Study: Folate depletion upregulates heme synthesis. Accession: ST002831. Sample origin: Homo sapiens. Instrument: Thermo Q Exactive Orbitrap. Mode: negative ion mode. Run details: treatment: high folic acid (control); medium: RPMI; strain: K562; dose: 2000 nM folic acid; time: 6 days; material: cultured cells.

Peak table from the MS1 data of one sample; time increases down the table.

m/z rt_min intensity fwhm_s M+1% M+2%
165.040 5.41 1.4e5 115 - -
100.988 5.41 1.4e5 24 - -
348.057 5.41 1.3e5 15 - -
217.046 5.41 1.3e5 37 - -
273.061 5.41 1.2e5 23 - -
163.015 5.41 1.1e5 19 - -
360.070 5.41 9.6e4 31 - -
88.004 5.45 7.8e5 30 - -
144.030 5.45 5.9e5 39 - -
91.022 5.45 2.4e5 76 - -
255.062 5.45 2.0e5 30 - -
134.046 5.45 1.9e5 54 - -
131.084 5.45 1.9e5 13 - -
157.062 5.45 1.2e5 19 - -
146.046 5.48 2.3e5 52 - -
200.005 5.48 2.1e5 17 - -
225.052 5.48 2.0e5 42 - -
154.051 5.48 1.8e5 39 - -
89.027 5.48 9.8e4 22 - -
192.023 5.48 9.1e4 19 - -
130.047 5.48 8.2e4 13 - -
374.045 5.52 1.1e5 23 30 -
200.032 5.55 2.4e5 11 - -
141.030 5.55 2.2e5 17 - -
100.040 5.55 2.1e5 41 - -
173.057 5.55 1.8e5 15 - -
189.976 5.55 1.1e5 41 - -
89.027 5.55 9.3e4 11 - -
386.045 5.55 8.5e4 5 - -
399.068 5.57 1.1e5 40 - -
96.993 5.59 3.0e5 35 - -
222.002 5.59 2.6e5 38 - -
80.014 5.59 2.2e5 19 - -
156.036 5.59 1.8e5 15 - -
157.027 5.59 1.2e5 35 - -
200.096 5.59 1.1e5 32 - -
317.051 5.59 1.0e5 39 - -
232.046 5.63 3.1e5 17 14 -
139.999 5.63 2.5e5 45 - -
412.052 5.63 1.5e5 45 24 -
104.035 5.63 1.2e5 15 - -
201.017 5.66 2.0e5 24 - -
156.037 5.66 2.0e5 26 - -
199.945 5.66 1.2e5 11 - -
419.094 5.66 9.2e4 35 29 -
97.017 5.66 8.1e4 22 - -
80.014 5.70 2.5e5 17 - -
156.023 5.70 1.7e5 19 - -
646.040 5.70 1.5e5 25 24 -
168.997 5.70 9.4e4 30 - -
101.024 5.73 6.5e5 37 - -
200.011 5.73 5.3e5 39 - -
161.981 5.73 4.1e5 41 - -
186.045 5.73 2.9e5 19 - -
158.034 5.73 2.3e5 39 - -
200.032 5.73 1.7e5 9 - -
232.925 5.73 8.1e4 8 - -
389.084 5.79 1.2e5 17 - -
201.017 5.81 1.8e5 11 - -
171.139 5.84 3.5e5 225 - -
111.020 5.84 2.5e5 15 - -
130.092 5.84 1.9e5 17 - -
391.063 5.84 1.8e5 23 - -
385.041 5.84 1.7e5 6 - -
130.082 5.84 1.6e5 15 - -
476.116 5.84 1.2e5 29 - -
199.943 5.84 1.2e5 13 - -
275.088 5.84 1.1e5 43 19 -
87.045 5.84 1.0e5 121 - -
123.009 5.84 9.0e4 24 - -
188.045 5.84 8.3e4 17 - -
137.104 5.88 7.1e5 17 - -
171.041 5.88 2.2e5 15 - -
267.073 5.88 1.4e5 13 - -
190.035 5.88 1.3e5 24 - -
326.172 5.88 9.7e4 18 - -
131.084 5.88 8.8e4 17 - -
199.025 5.91 4.7e5 26 - -
362.036 5.91 8.6e4 27 - -
161.009 5.95 5.3e5 43 - -
143.108 5.95 3.8e5 225 - -
385.041 6.01 1.1e5 8 - -
129.092 6.02 1.2e5 130 - -
434.058 6.04 1.3e5 22 24 -
228.015 6.06 1.9e5 34 - -
373.985 6.08 1.4e5 18 - -
430.074 6.10 2.3e5 12 18 -
378.068 6.10 1.7e5 16 - -
218.067 6.13 1.0e5 20 - -
229.046 6.15 3.0e5 16 - -
276.072 6.17 6.8e5 17 11 4
284.997 6.17 2.9e5 21 - -
225.064 6.17 1.4e5 18 - -
300.072 6.17 1.4e5 31 - -
260.077 6.17 1.0e5 31 - -
424.579 6.17 8.3e4 13 - -
214.119 6.20 2.0e5 22 - -
402.115 6.20 1.3e5 11 23 -
199.036 6.20 1.1e5 37 - -
265.056 6.20 1.0e5 24 - -
